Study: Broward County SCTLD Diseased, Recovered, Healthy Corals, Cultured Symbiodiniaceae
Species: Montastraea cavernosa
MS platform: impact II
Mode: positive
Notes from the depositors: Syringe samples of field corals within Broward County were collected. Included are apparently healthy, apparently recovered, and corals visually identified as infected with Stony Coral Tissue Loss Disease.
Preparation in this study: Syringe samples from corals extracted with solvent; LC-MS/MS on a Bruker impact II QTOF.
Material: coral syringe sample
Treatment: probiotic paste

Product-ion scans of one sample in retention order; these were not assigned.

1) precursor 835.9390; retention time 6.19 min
strong (>30%): 86.0954 136.0746 120.0801

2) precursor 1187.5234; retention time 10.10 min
strong (>30%): 86.0956 70.0643 183.1493

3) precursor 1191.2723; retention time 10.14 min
strong (>30%): 1191.2711
medium (5-30%): 1187.2738 1187.7745 86.0957 70.0643
weak (<5%): 272.1714 183.1474

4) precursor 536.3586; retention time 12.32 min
strong (>30%): 104.1067 536.3580
medium (5-30%): 132.1016
weak (<5%): 86.0963

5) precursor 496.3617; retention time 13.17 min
strong (>30%): 116.1067 98.0960 494.3589
medium (5-30%): 196.0736
weak (<5%): 83.0726

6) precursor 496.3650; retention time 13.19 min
strong (>30%): 116.1067 98.0961 494.3592
medium (5-30%): 196.0730 83.0724

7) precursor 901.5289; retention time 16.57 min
strong (>30%): 901.5290 262.2527 518.4934 500.4824
medium (5-30%): 280.2632 322.9930 366.0345 95.0849 245.2266
weak (<5%): 81.0691

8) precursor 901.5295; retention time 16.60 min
strong (>30%): 901.5314 262.2530 518.4932 500.4830
medium (5-30%): 280.2637 366.0354 322.9932
weak (<5%): 245.2257 97.1008 119.0850 133.1008 81.0691

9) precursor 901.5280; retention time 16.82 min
strong (>30%): 901.5299 262.2526 518.4927 500.4832
medium (5-30%): 280.2628 322.9926 366.0351
weak (<5%): 245.2265 95.0847 97.1008 81.0693 109.1012 119.0853 133.1005

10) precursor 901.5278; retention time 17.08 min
strong (>30%): 901.5296 262.2525 518.4919 500.4827
medium (5-30%): 280.2635 322.9924 366.0341
weak (<5%): 95.0844 245.2270 81.0690 119.0844 91.0535

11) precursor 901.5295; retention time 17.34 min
strong (>30%): 901.5327 262.2523 518.4926 500.4829
medium (5-30%): 280.2629 322.9920 366.0338 95.0851 184.0733
weak (<5%): 81.0689

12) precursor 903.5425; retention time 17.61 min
strong (>30%): 903.5449 901.5299 264.2683 262.2523 520.5074 518.4939 502.4976 500.4823 280.2635
medium (5-30%): 322.9924 366.0345 95.0843 184.0736
weak (<5%): 81.0693 109.1002

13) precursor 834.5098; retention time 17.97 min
strong (>30%): 277.1793 834.5111
medium (5-30%): 184.0726 249.1845 832.5903 617.4780 649.5021 104.1059 802.4886 341.3044
weak (<5%): 111.0432

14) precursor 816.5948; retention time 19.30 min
strong (>30%): 816.5964 104.1061 132.1011
medium (5-30%): 798.5880 178.1066

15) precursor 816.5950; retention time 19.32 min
strong (>30%): 816.5963 104.1061
medium (5-30%): 132.1010 798.5864 178.1072

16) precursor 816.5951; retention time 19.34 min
strong (>30%): 816.5978 104.1061
medium (5-30%): 132.1010 798.5871
weak (<5%): 178.1066

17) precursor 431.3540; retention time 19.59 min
strong (>30%): 175.1145 193.1252
medium (5-30%): 69.0689 111.1161

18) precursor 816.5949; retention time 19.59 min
strong (>30%): 816.5963 104.1063 132.1012
medium (5-30%): 798.5874 814.5812
weak (<5%): 178.1072

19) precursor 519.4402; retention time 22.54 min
strong (>30%): 277.1799 137.0595 264.2684
medium (5-30%): 111.0434 231.1755
weak (<5%): 161.0953 135.0813 107.0853 81.0698

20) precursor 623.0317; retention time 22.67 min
strong (>30%): 623.0308 540.0054 393.9707
medium (5-30%): 331.9532 455.9889 413.9779 351.9605 289.9426 74.0956 269.9371
